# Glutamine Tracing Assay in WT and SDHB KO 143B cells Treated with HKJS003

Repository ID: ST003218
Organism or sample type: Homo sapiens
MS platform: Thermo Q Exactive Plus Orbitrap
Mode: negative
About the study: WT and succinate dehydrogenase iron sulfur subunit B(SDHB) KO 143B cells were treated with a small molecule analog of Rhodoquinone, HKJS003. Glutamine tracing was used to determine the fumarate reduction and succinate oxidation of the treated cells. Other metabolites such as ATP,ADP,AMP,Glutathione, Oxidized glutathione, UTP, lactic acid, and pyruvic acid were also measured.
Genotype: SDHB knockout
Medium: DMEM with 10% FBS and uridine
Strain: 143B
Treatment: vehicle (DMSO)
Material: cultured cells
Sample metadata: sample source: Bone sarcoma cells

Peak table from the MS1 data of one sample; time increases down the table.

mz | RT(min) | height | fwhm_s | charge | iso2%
140.976 | 9.63 | 1.0e5 | 7 | - | -
298.859 | 9.63 | 1.0e5 | 13 | - | -
586.855 | 9.63 | 9.1e4 | 11 | - | -
288.132 | 9.63 | 8.2e4 | 10 | - | -
308.058 | 9.63 | 7.7e4 | 22 | - | -
282.052 | 9.63 | 7.6e4 | 9 | - | -
311.296 | 9.63 | 5.3e4 | 7 | - | -
276.032 | 9.63 | 5.2e4 | 6 | - | -
474.929 | 9.63 | 5.0e4 | 14 | - | -
380.945 | 9.63 | 7.2e4 | 13 | - | -
474.813 | 9.63 | 5.2e4 | 23 | - | -
390.901 | 9.65 | 3.9e5 | 17 | - | -
182.996 | 9.65 | 2.5e5 | 39 | - | -
242.990 | 9.65 | 2.3e5 | 11 | - | -
74.999 | 9.65 | 2.2e5 | 10 | - | -
610.801 | 9.65 | 2.1e5 | 16 | 1 | -
278.976 | 9.65 | 1.5e5 | 11 | - | -
316.869 | 9.65 | 1.4e5 | 13 | - | -
277.028 | 9.65 | 1.3e5 | 9 | - | -
235.004 | 9.65 | 1.2e5 | 11 | - | -
282.045 | 9.65 | 1.1e5 | 9 | - | -
134.027 | 9.65 | 9.7e4 | 11 | - | -
154.050 | 9.65 | 8.7e4 | 17 | - | -
269.116 | 9.65 | 8.4e4 | 4 | 1 | -
270.039 | 9.65 | 7.8e4 | 9 | - | -
398.887 | 9.65 | 7.7e4 | 11 | - | -
277.977 | 9.65 | 7.7e4 | 9 | - | -
234.985 | 9.65 | 7.4e4 | 10 | - | -
438.181 | 9.65 | 6.8e4 | 27 | - | -
260.026 | 9.65 | 1.7e5 | 20 | - | -
488.878 | 9.65 | 1.7e5 | 13 | - | -
336.062 | 9.65 | 7.7e4 | 8 | - | -
283.049 | 9.67 | 3.2e5 | 7 | - | -
275.022 | 9.67 | 2.3e5 | 9 | 1 | -
222.057 | 9.67 | 2.2e5 | 11 | - | -
238.977 | 9.67 | 1.9e5 | 13 | 1 | 21
90.026 | 9.67 | 1.8e5 | 22 | - | -
73.019 | 9.67 | 1.7e5 | 7 | - | -
96.999 | 9.67 | 1.7e5 | 11 | - | -
78.960 | 9.67 | 1.6e5 | 10 | - | -
281.042 | 9.67 | 1.6e5 | 8 | - | -
96.962 | 9.67 | 1.6e5 | 17 | - | -
72.992 | 9.67 | 1.6e5 | 16 | - | -
96.975 | 9.67 | 1.3e5 | 10 | - | -
278.039 | 9.67 | 1.3e5 | 9 | 1 | -
278.032 | 9.67 | 1.3e5 | 7 | - | -
72.016 | 9.67 | 1.1e5 | 11 | - | -
159.030 | 9.67 | 1.0e5 | 17 | - | -
200.057 | 9.67 | 1.0e5 | 10 | - | -
478.922 | 9.67 | 9.3e4 | 15 | - | -
472.934 | 9.67 | 9.2e4 | 11 | 1 | -
261.038 | 9.67 | 6.2e4 | 11 | - | -
281.049 | 9.67 | 6.0e4 | 4 | - | -
447.818 | 9.67 | 6.0e4 | 19 | - | -
182.046 | 9.67 | 5.7e4 | 10 | - | -
324.981 | 9.67 | 5.5e4 | 10 | - | -
335.879 | 9.67 | 5.0e4 | 22 | - | -
96.972 | 9.70 | 3.2e5 | 10 | - | -
137.021 | 9.70 | 3.2e5 | 7 | - | -
137.031 | 9.70 | 2.8e5 | 10 | - | -
374.957 | 9.70 | 1.4e5 | 10 | - | -
260.125 | 9.70 | 1.3e5 | 14 | - | -
133.024 | 9.70 | 8.0e4 | 6 | - | -
608.837 | 9.70 | 6.4e4 | 19 | - | -
404.054 | 9.70 | 5.7e4 | 12 | - | -
257.176 | 9.70 | 5.6e4 | 4 | - | -
241.994 | 9.70 | 5.1e4 | 11 | - | -
376.952 | 9.70 | 6.5e4 | 13 | - | -
276.980 | 9.72 | 2.5e5 | 16 | 1 | -
150.979 | 9.72 | 1.6e5 | 12 | - | -
96.976 | 9.72 | 1.4e5 | 9 | - | -
165.019 | 9.72 | 1.3e5 | 10 | - | -
232.990 | 9.72 | 1.3e5 | 13 | - | -
412.870 | 9.72 | 1.2e5 | 22 | - | -
295.988 | 9.72 | 7.1e4 | 11 | - | -
213.149 | 9.72 | 6.9e4 | 29 | - | -
322.986 | 9.73 | 9.0e4 | 17 | - | -
532.843 | 9.73 | 5.5e4 | 24 | - | -
338.989 | 9.75 | 3.5e5 | 10 | 1 | 3
225.061 | 9.75 | 1.9e5 | 13 | - | -
147.042 | 9.75 | 1.0e5 | 10 | - | -
510.860 | 9.75 | 9.6e4 | 20 | - | -
429.021 | 9.75 | 8.7e4 | 14 | 1 | -
113.060 | 9.75 | 8.4e4 | 25 | - | -
364.945 | 9.75 | 8.4e4 | 9 | - | -
203.057 | 9.75 | 6.8e4 | 9 | - | -
242.115 | 9.75 | 6.6e4 | 9 | - | -
119.034 | 9.75 | 6.3e4 | 7 | - | -
482.170 | 9.75 | 6.1e4 | 13 | - | -
495.183 | 9.77 | 2.4e5 | 12 | 1 | -
467.151 | 9.77 | 8.9e4 | 13 | 1 | -
145.086 | 9.77 | 8.1e4 | 35 | - | -
159.102 | 9.77 | 7.8e4 | 26 | - | -
125.023 | 9.77 | 7.2e4 | 6 | - | -
509.198 | 9.77 | 1.6e5 | 13 | 1 | -
481.167 | 9.79 | 2.6e5 | 10 | - | -
87.039 | 9.79 | 8.0e4 | 12 | - | -
277.034 | 9.79 | 7.1e4 | 10 | - | -
394.847 | 9.79 | 6.7e4 | 14 | - | -
83.013 | 9.79 | 6.3e4 | 16 | - | -
111.008 | 9.79 | 5.5e4 | 9 | - | -
155.071 | 9.79 | 5.2e4 | 7 | - | -
313.116 | 9.80 | 1.0e5 | 9 | - | -
236.903 | 9.82 | 3.4e5 | 18 | - | -
268.916 | 9.82 | 3.3e5 | 13 | - | -
198.917 | 9.82 | 1.7e5 | 26 | - | -
314.113 | 9.82 | 9.7e4 | 10 | - | -
155.035 | 9.82 | 9.6e4 | 6 | - | -
96.999 | 9.82 | 8.0e4 | 7 | - | -
236.096 | 9.82 | 8.0e4 | 39 | - | -
99.044 | 9.82 | 7.5e4 | 10 | - | -
166.050 | 9.82 | 7.4e4 | 25 | - | -
164.115 | 9.82 | 7.3e4 | 29 | - | -
110.975 | 9.82 | 7.1e4 | 12 | - | -
198.898 | 9.82 | 6.8e4 | 13 | - | -
99.008 | 9.82 | 6.6e4 | 7 | - | -
308.099 | 9.82 | 6.5e4 | 7 | - | -
234.100 | 9.82 | 5.2e4 | 9 | - | -
169.086 | 9.82 | 5.1e4 | 9 | - | -
250.145 | 9.82 | 4.9e4 | 4 | - | -
312.172 | 9.84 | 2.9e5 | 56 | 1 | -
194.900 | 9.84 | 2.7e5 | 45 | - | -
437.177 | 9.84 | 2.7e5 | 30 | - | -
198.893 | 9.84 | 1.7e5 | 32 | - | -
395.130 | 9.84 | 1.5e5 | 29 | 1 | -
387.010 | 9.84 | 1.3e5 | 10 | - | -
265.148 | 9.84 | 1.0e5 | 40 | - | -
208.084 | 9.84 | 7.7e4 | 14 | - | -
313.165 | 9.84 | 7.5e4 | 56 | - | -
230.964 | 9.84 | 5.9e4 | 25 | - | -
103.998 | 9.84 | 5.7e4 | 14 | - | -
133.991 | 9.87 | 1.7e5 | 107 | - | -
179.884 | 9.87 | 1.5e5 | 38 | - | -
131.070 | 9.87 | 8.5e4 | 16 | - | -
176.889 | 9.87 | 6.7e4 | 25 | - | -
535.038 | 9.87 | 1.9e5 | 10 | 1 | -
135.030 | 9.89 | 1.6e5 | 6 | - | -
96.055 | 9.89 | 1.6e5 | 7 | - | -
530.949 | 9.89 | 1.6e5 | 13 | - | -
161.082 | 9.89 | 1.5e5 | 14 | - | -
205.073 | 9.89 | 1.3e5 | 7 | - | -
152.985 | 9.89 | 1.2e5 | 25 | - | -
158.071 | 9.89 | 1.2e5 | 17 | - | -
158.035 | 9.89 | 1.1e5 | 17 | - | -
115.014 | 9.89 | 9.9e4 | 7 | - | -
188.094 | 9.89 | 8.7e4 | 10 | - | -
84.019 | 9.89 | 8.2e4 | 6 | - | -
180.077 | 9.89 | 8.2e4 | 6 | - | -
148.062 | 9.89 | 8.1e4 | 6 | - | -
97.028 | 9.89 | 5.9e4 | 13 | - | -
226.110 | 9.89 | 5.9e4 | 9 | - | -
732.048 | 9.89 | 5.4e4 | 7 | - | -
158.081 | 9.89 | 5.0e4 | 12 | - | -
111.044 | 9.89 | 5.0e4 | 12 | - | -
274.141 | 9.89 | 1.5e5 | 12 | 1 | -
625.948 | 9.89 | 1.0e5 | 23 | - | -
428.016 | 9.89 | 8.8e4 | 9 | - | -
136.990 | 9.91 | 1.7e5 | 56 | - | -
264.971 | 9.91 | 9.2e4 | 6 | 2 | -
136.949 | 9.91 | 6.0e4 | 19 | - | -
263.476 | 9.92 | 3.2e5 | 12 | 2 | -
226.996 | 9.92 | 1.1e5 | 12 | - | -
573.964 | 9.92 | 1.0e5 | 14 | 1 | 36
603.967 | 9.92 | 1.0e5 | 13 | 1 | -
545.970 | 9.92 | 9.8e4 | 13 | 1 | 41
531.948 | 9.92 | 9.6e4 | 14 | - | -
264.473 | 9.92 | 9.2e4 | 9 | - | -
625.936 | 9.92 | 9.0e4 | 10 | 1 | 44
427.020 | 9.92 | 5.4e4 | 7 | - | -
184.998 | 9.94 | 1.2e5 | 13 | - | -
429.013 | 9.94 | 1.1e5 | 11 | - | -
130.050 | 9.94 | 6.2e4 | 13 | - | -
569.055 | 9.96 | 3.3e5 | 13 | - | -
510.982 | 9.96 | 9.0e4 | 14 | - | -
130.094 | 9.96 | 6.2e4 | 7 | - | -
281.979 | 9.96 | 5.8e4 | 13 | - | -
663.025 | 9.96 | 4.9e4 | 16 | 1 | -
570.052 | 9.97 | 2.1e5 | 12 | 1 | -
129.031 | 9.99 | 1.2e5 | 19 | - | -
354.839 | 9.99 | 1.1e5 | 25 | - | -
587.031 | 9.99 | 1.0e5 | 12 | - | -
123.030 | 9.99 | 8.3e4 | 7 | - | -
664.974 | 9.99 | 2.7e5 | 10 | 1 | 9
563.033 | 10.01 | 1.1e5 | 13 | - | -
323.029 | 10.01 | 8.1e4 | 14 | - | -
133.065 | 10.01 | 6.1e4 | 7 | - | -
565.012 | 10.01 | 1.1e5 | 14 | - | -
272.000 | 10.03 | 2.2e5 | 14 | 1 | -
685.008 | 10.03 | 1.6e5 | 13 | - | -
502.921 | 10.03 | 9.3e4 | 10 | 1 | -
215.093 | 10.03 | 8.5e4 | 6 | - | -
188.094 | 10.03 | 8.1e4 | 6 | - | -
153.030 | 10.03 | 8.1e4 | 17 | - | -
217.073 | 10.03 | 7.6e4 | 6 | - | -
74.992 | 10.03 | 6.5e4 | 13 | - | -
253.084 | 10.03 | 6.3e4 | 13 | - | -
165.066 | 10.03 | 6.0e4 | 7 | - | -
218.068 | 10.03 | 5.9e4 | 6 | - | -
149.082 | 10.03 | 5.4e4 | 6 | - | -
187.073 | 10.03 | 4.9e4 | 6 | - | -
117.019 | 10.06 | 1.2e5 | 9 | - | -
190.048 | 10.06 | 1.2e5 | 10 | - | -
194.062 | 10.06 | 1.1e5 | 12 | - | -
203.057 | 10.06 | 7.1e4 | 6 | - | -
87.039 | 10.06 | 6.8e4 | 7 | - | -
144.110 | 10.06 | 6.5e4 | 27 | - | -
94.040 | 10.06 | 5.7e4 | 6 | - | -
289.116 | 10.06 | 5.3e4 | 12 | 1 | 25
308.979 | 10.06 | 7.2e4 | 10 | - | -
193.065 | 10.08 | 1.2e5 | 14 | - | -
172.142 | 10.08 | 7.3e4 | 58 | - | -
293.129 | 10.09 | 5.5e4 | 9 | - | -
136.961 | 10.11 | 7.0e4 | 10 | - | -
426.012 | 10.11 | 6.3e4 | 7 | - | -
319.044 | 10.13 | 2.3e5 | 13 | - | -
314.880 | 10.13 | 1.0e5 | 49 | - | -
220.900 | 10.13 | 5.1e4 | 4 | - | -
296.820 | 10.14 | 1.5e5 | 41 | - | -
94.003 | 10.15 | 2.3e5 | 7 | - | -
117.020 | 10.15 | 1.9e5 | 9 | - | -
169.051 | 10.15 | 1.4e5 | 48 | - | -
229.084 | 10.15 | 1.3e5 | 7 | - | -
170.996 | 10.15 | 1.3e5 | 65 | - | -
84.019 | 10.15 | 9.5e4 | 22 | - | -
190.062 | 10.15 | 9.0e4 | 6 | - | -
117.045 | 10.15 | 8.7e4 | 23 | - | -
207.088 | 10.15 | 8.1e4 | 9 | - | -
185.046 | 10.15 | 7.6e4 | 13 | - | -
227.105 | 10.15 | 7.4e4 | 7 | - | -
257.116 | 10.15 | 6.5e4 | 17 | - | -
197.057 | 10.15 | 6.3e4 | 9 | - | -
115.029 | 10.15 | 6.0e4 | 16 | - | -
227.068 | 10.15 | 5.8e4 | 7 | - | -
87.019 | 10.15 | 5.5e4 | 9 | - | -
176.065 | 10.15 | 5.2e4 | 6 | - | -
176.082 | 10.18 | 1.0e5 | 15 | - | -
176.057 | 10.18 | 8.3e4 | 13 | - | -
198.898 | 10.18 | 7.7e4 | 16 | - | -
585.215 | 10.18 | 6.9e4 | 13 | 1 | -
212.057 | 10.18 | 6.4e4 | 7 | - | -
338.989 | 10.18 | 5.5e4 | 12 | - | -
362.051 | 10.18 | 5.4e4 | 12 | - | -
241.012 | 10.20 | 1.9e5 | 12 | - | -
172.070 | 10.20 | 7.5e4 | 19 | - | -
454.977 | 10.20 | 6.6e4 | 13 | - | -
189.041 | 10.20 | 6.2e4 | 6 | - | -
234.100 | 10.20 | 6.0e4 | 7 | - | -
571.199 | 10.21 | 7.0e4 | 13 | 1 | -
599.231 | 10.21 | 5.0e4 | 12 | 1 | -
349.055 | 10.23 | 1.7e5 | 15 | 1 | -
416.967 | 10.23 | 1.6e5 | 10 | 1 | -
199.001 | 10.23 | 1.3e5 | 12 | - | -
476.959 | 10.23 | 1.2e5 | 12 | - | -
337.000 | 10.23 | 8.2e4 | 10 | - | -
742.070 | 10.23 | 6.3e4 | 7 | - | -
155.070 | 10.23 | 5.5e4 | 6 | - | -
407.075 | 10.23 | 5.0e4 | 10 | - | -
308.101 | 10.23 | 1.6e5 | 12 | - | -
615.260 | 10.23 | 1.6e5 | 13 | 1 | -
431.095 | 10.23 | 1.3e5 | 13 | - | -
426.079 | 10.23 | 6.6e4 | 11 | - | -
401.061 | 10.25 | 2.7e5 | 11 | 1 | -
378.982 | 10.25 | 1.7e5 | 13 | 1 | -
563.114 | 10.25 | 1.6e5 | 9 | 1 | -
309.098 | 10.25 | 1.1e5 | 10 | - | -
99.008 | 10.25 | 5.8e4 | 16 | - | -
80.010 | 10.25 | 5.3e4 | 9 | - | -
285.073 | 10.26 | 3.5e5 | 10 | - | -
629.276 | 10.26 | 1.5e5 | 13 | 1 | 9
643.292 | 10.26 | 7.7e4 | 15 | - | -
425.081 | 10.28 | 2.3e5 | 12 | - | -
430.098 | 10.28 | 2.0e5 | 12 | - | -
445.016 | 10.28 | 1.7e5 | 10 | 1 | -
489.077 | 10.28 | 1.0e5 | 12 | 1 | -
403.009 | 10.30 | 2.6e5 | 12 | 1 | -
497.163 | 10.30 | 8.9e4 | 20 | - | -
282.963 | 10.30 | 8.3e4 | 9 | - | -
190.062 | 10.30 | 5.5e4 | 6 | - | -
370.979 | 10.30 | 5.1e4 | 10 | - | -
511.178 | 10.30 | 7.5e4 | 25 | 1 | -
601.245 | 10.30 | 5.8e4 | 19 | 1 | -
287.116 | 10.32 | 1.7e5 | 8 | - | -
226.942 | 10.32 | 9.2e4 | 12 | - | -
285.911 | 10.32 | 6.5e4 | 15 | - | -
174.041 | 10.32 | 6.2e4 | 7 | - | -
110.975 | 10.32 | 4.9e4 | 6 | - | -
275.089 | 10.33 | 5.9e4 | 12 | - | -
286.119 | 10.35 | 1.9e5 | 10 | - | -
155.045 | 10.35 | 5.9e4 | 7 | - | -
118.004 | 10.35 | 5.9e4 | 9 | - | -
440.133 | 10.35 | 4.9e4 | 12 | 1 | -
282.100 | 10.35 | 5.1e4 | 10 | - | -
281.103 | 10.37 | 8.8e4 | 10 | - | -
159.102 | 10.37 | 6.7e4 | 20 | - | -
140.034 | 10.37 | 5.4e4 | 12 | - | -
356.862 | 10.38 | 5.9e4 | 41 | - | -
275.872 | 10.40 | 9.5e4 | 44 | - | -
434.865 | 10.40 | 6.9e4 | 38 | - | -
149.008 | 10.40 | 5.7e4 | 6 | - | -
271.058 | 10.40 | 1.4e5 | 11 | - | -
388.994 | 10.40 | 6.1e4 | 10 | - | -
289.068 | 10.42 | 3.9e5 | 10 | 1 | -
117.020 | 10.42 | 1.7e5 | 15 | - | -
83.013 | 10.42 | 7.9e4 | 26 | - | -
122.071 | 10.42 | 6.1e4 | 12 | - | -
276.895 | 10.42 | 5.8e4 | 26 | - | -
132.041 | 10.42 | 5.0e4 | 7 | - | -
252.924 | 10.45 | 9.9e4 | 25 | - | -
141.066 | 10.45 | 7.6e4 | 22 | - | -
220.900 | 10.45 | 7.3e4 | 24 | - | -
155.071 | 10.45 | 5.8e4 | 7 | - | -
125.023 | 10.45 | 5.5e4 | 7 | - | -
199.097 | 10.45 | 5.2e4 | 10 | - | -
336.888 | 10.47 | 1.2e5 | 25 | - | -
196.902 | 10.47 | 1.2e5 | 33 | - | -
180.077 | 10.47 | 8.2e4 | 48 | - | -
151.039 | 10.47 | 4.9e4 | 10 | - | -
168.980 | 10.49 | 3.6e5 | 13 | - | -
117.020 | 10.49 | 2.0e5 | 6 | - | -
146.045 | 10.49 | 1.2e5 | 12 | - | -
352.850 | 10.49 | 1.2e5 | 35 | 1 | -
158.943 | 10.49 | 9.7e4 | 28 | - | -
234.914 | 10.49 | 8.1e4 | 29 | - | -
136.949 | 10.49 | 7.9e4 | 17 | - | -
79.029 | 10.49 | 7.4e4 | 12 | - | -
238.910 | 10.49 | 7.4e4 | 25 | - | -
113.060 | 10.49 | 7.3e4 | 49 | - | -
192.077 | 10.49 | 6.6e4 | 22 | - | -
145.086 | 10.49 | 6.0e4 | 28 | - | -
164.057 | 10.49 | 5.8e4 | 9 | - | -
160.070 | 10.49 | 5.7e4 | 7 | - | -
648.135 | 10.50 | 6.2e4 | 20 | - | -
76.003 | 10.52 | 1.8e5 | 32 | - | -
118.004 | 10.52 | 8.8e4 | 16 | - | -
168.041 | 10.52 | 6.8e4 | 13 | - | -
123.038 | 10.52 | 6.4e4 | 15 | - | -
153.066 | 10.52 | 5.6e4 | 13 | - | -
136.014 | 10.52 | 5.5e4 | 6 | - | -
338.067 | 10.54 | 1.4e5 | 10 | - | -
192.911 | 10.54 | 1.4e5 | 35 | - | -
217.073 | 10.54 | 1.1e5 | 51 | - | -
147.055 | 10.54 | 8.5e4 | 20 | - | -
95.060 | 10.54 | 5.7e4 | 12 | - | -
350.861 | 10.54 | 5.6e4 | 25 | - | -
257.080 | 10.54 | 5.2e4 | 6 | - | -
136.040 | 10.54 | 4.9e4 | 26 | - | -
216.853 | 10.57 | 1.9e5 | 29 | - | -
132.039 | 10.57 | 9.8e4 | 28 | - | -
94.040 | 10.57 | 8.7e4 | 9 | - | -
136.961 | 10.57 | 8.1e4 | 29 | - | -
174.041 | 10.57 | 7.3e4 | 22 | - | -
155.070 | 10.57 | 5.5e4 | 6 | - | -
129.031 | 10.57 | 5.3e4 | 6 | - | -
99.044 | 10.57 | 5.1e4 | 6 | - | -
103.998 | 10.57 | 5.0e4 | 9 | - | -
649.132 | 10.57 | 6.8e4 | 22 | 1 | -
272.884 | 10.59 | 3.9e5 | 29 | - | -
104.024 | 10.59 | 1.2e5 | 13 | - | -
84.019 | 10.59 | 1.2e5 | 9 | - | -
218.104 | 10.59 | 1.1e5 | 78 | - | -
294.832 | 10.59 | 9.7e4 | 24 | - | -
220.084 | 10.59 | 9.6e4 | 5 | - | -
123.030 | 10.59 | 8.2e4 | 32 | - | -
196.928 | 10.59 | 7.3e4 | 17 | - | -
101.034 | 10.59 | 6.7e4 | 20 | - | -
187.081 | 10.59 | 6.2e4 | 19 | - | -
92.032 | 10.59 | 6.2e4 | 9 | - | -
139.014 | 10.59 | 6.0e4 | 9 | - | -
117.074 | 10.59 | 5.6e4 | 7 | - | -
238.870 | 10.59 | 5.4e4 | 26 | - | -
93.000 | 10.59 | 5.4e4 | 7 | - | -
254.116 | 10.59 | 5.4e4 | 4 | - | -
221.068 | 10.59 | 5.2e4 | 12 | - | -
96.976 | 10.61 | 1.2e5 | 74 | - | -
240.037 | 10.61 | 6.7e4 | 12 | - | -
133.065 | 10.61 | 6.0e4 | 7 | - | -
236.023 | 10.64 | 3.8e5 | 11 | 1 | 3
266.901 | 10.64 | 3.6e5 | 10 | - | -
164.115 | 10.64 | 8.2e4 | 51 | - | -
169.086 | 10.64 | 6.1e4 | 7 | - | -
179.884 | 10.64 | 5.2e4 | 6 | - | -
140.071 | 10.64 | 5.0e4 | 6 | - | -
273.884 | 10.64 | 8.4e4 | 28 | - | -
172.957 | 10.66 | 9.8e4 | 36 | - | -
125.023 | 10.66 | 5.3e4 | 7 | - | -
166.974 | 10.69 | 3.7e5 | 13 | - | -
88.987 | 10.69 | 1.3e5 | 22 | - | -
129.038 | 10.69 | 7.6e4 | 28 | - | -
159.102 | 10.69 | 6.7e4 | 30 | - | -
101.018 | 10.69 | 6.2e4 | 16 | - | -
234.100 | 10.69 | 6.2e4 | 4 | - | -
249.089 | 10.69 | 6.0e4 | 4 | - | -
106.043 | 10.69 | 5.8e4 | 6 | - | -
111.044 | 10.69 | 5.8e4 | 12 | - | -
130.094 | 10.69 | 5.6e4 | 12 | - | -
117.020 | 10.71 | 2.0e5 | 10 | - | -
244.953 | 10.71 | 8.6e4 | 10 | - | -
187.097 | 10.71 | 7.4e4 | 70 | - | -
275.089 | 10.74 | 1.9e5 | 9 | 1 | -
185.046 | 10.74 | 1.1e5 | 32 | - | -
